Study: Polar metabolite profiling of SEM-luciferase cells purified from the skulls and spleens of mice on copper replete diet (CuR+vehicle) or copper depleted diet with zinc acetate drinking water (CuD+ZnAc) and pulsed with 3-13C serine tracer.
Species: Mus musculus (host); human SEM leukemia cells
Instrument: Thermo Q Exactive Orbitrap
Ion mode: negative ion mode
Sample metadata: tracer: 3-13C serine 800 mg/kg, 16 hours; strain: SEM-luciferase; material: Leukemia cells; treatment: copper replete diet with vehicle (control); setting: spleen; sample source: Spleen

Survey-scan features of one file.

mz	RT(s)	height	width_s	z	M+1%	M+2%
94.981	36	9.0e6	7	-	-	-
94.981	40	9.0e6	9	-	-	-
94.981	62	1.1e7	6	-	-	-
135.945	62	3.3e6	13	-	-	-
135.945	74	3.6e6	13	-	-	-
135.945	82	3.6e6	13	-	-	-
94.981	86	1.2e7	7	-	-	-
106.041	93	3.4e6	7	-	-	-
885.556	102	9.0e6	18	1	53	17
135.945	103	4.1e6	21	-	-	-
255.233	107	2.2e7	26	-	-	-
325.185	107	1.8e7	143	-	-	-
283.265	107	1.7e7	25	1	21	2
227.202	109	5.0e6	24	1	22	-
347.035	113	5.0e6	22	1	19	10
256.237	113	4.0e6	28	-	-	-
379.008	114	4.0e8	22	1	17	8
226.018	114	1.5e8	22	1	9	4
153.997	114	9.2e7	22	1	6	4
333.015	114	4.1e7	21	1	14	19
242.013	114	3.1e7	21	1	10	5
306.986	114	2.8e7	21	1	14	8
350.976	114	2.5e7	22	1	14	8
293.176	114	2.1e7	22	1	17	-
311.170	114	1.6e7	125	1	17	-
339.201	114	8.6e6	141	-	-	-
309.172	114	7.4e6	21	-	-	-
454.970	114	7.2e6	22	1	20	-
349.009	114	6.4e6	22	-	-	-
374.246	114	6.2e6	21	1	23	-
297.154	114	4.7e6	103	1	23	-
422.998	115	4.8e8	22	1	19	8
332.007	115	7.3e6	22	-	-	-
364.987	115	5.8e6	20	-	-	-
265.029	115	4.5e6	22	1	15	6
326.189	115	3.9e6	112	1	12	-
847.007	116	2.3e7	17	1	43	24
547.964	116	2.0e7	13	1	21	39
506.980	116	3.4e6	22	-	-	-
425.996	117	7.1e6	21	-	-	-
152.989	117	4.6e6	24	-	-	-
408.982	117	3.6e6	21	1	18	-
422.968	117	3.4e6	21	-	-	-
106.041	118	4.1e6	5	-	-	-
157.124	119	8.8e6	18	1	11	-
242.177	124	1.2e7	14	1	14	-
143.108	124	5.2e6	14	1	12	-
135.945	126	4.1e6	8	-	-	-
94.981	127	1.5e7	63	-	-	-
129.092	127	4.6e6	10	-	-	-
135.945	130	3.9e6	45	-	-	-
120.999	131	3.9e6	3	-	-	-
115.077	132	8.6e6	7	1	7	-
106.041	133	1.1e7	5	-	-	-
257.982	133	8.0e6	5	1	11	-
132.057	133	6.4e6	5	-	-	-
145.052	133	4.2e6	7	-	-	-
171.068	133	4.0e6	7	-	-	-
199.976	136	8.6e6	10	1	7	34
155.986	137	3.0e7	12	1	7	36
161.036	137	1.0e7	10	1	10	-
141.983	137	5.7e6	10	1	7	34
646.989	147	1.7e7	20	1	30	13
120.999	147	7.7e6	13	-	-	-
170.002	148	2.3e7	14	1	8	33
94.981	153	1.4e7	10	-	-	-
147.020	153	9.8e6	44	-	-	-
120.999	154	9.1e6	7	-	-	-
138.986	154	6.8e6	6	-	-	-
107.992	154	4.2e6	18	-	-	-
446.973	155	7.2e7	33	1	19	9
366.971	156	3.6e6	15	-	-	-
121.030	157	5.3e6	16	-	-	-
138.020	159	5.8e6	31	-	-	-
178.993	160	2.4e8	45	1	8	4
222.982	160	6.9e7	37	1	9	5
120.999	160	1.0e7	5	-	-	-
126.968	160	1.0e7	6	-	-	-
161.990	160	6.7e6	40	1	10	-
83.014	160	3.3e6	9	-	-	-
193.008	161	6.4e7	45	1	9	5
164.989	161	4.2e7	45	1	7	-
150.002	161	1.2e7	40	-	-	-
123.009	161	8.3e6	6	-	-	-
136.994	161	7.1e6	43	1	9	-
122.007	161	5.8e6	38	-	-	-
148.994	162	7.3e7	44	1	8	5
220.019	162	5.7e6	43	1	14	-
152.989	165	7.9e7	7	-	-	-
458.911	167	4.5e7	21	1	19	18
151.964	167	3.4e6	23	-	-	-
123.009	168	2.1e7	7	1	9	-
136.004	169	1.8e7	9	-	-	-
274.985	169	5.5e6	17	-	-	-
426.938	170	4.7e8	17	1	17	12
154.963	170	9.6e7	22	1	6	9
126.968	170	3.8e7	22	1	5	-
142.963	170	3.5e7	22	-	-	-
292.965	170	3.5e7	22	1	14	13
338.959	170	2.2e7	21	-	-	-
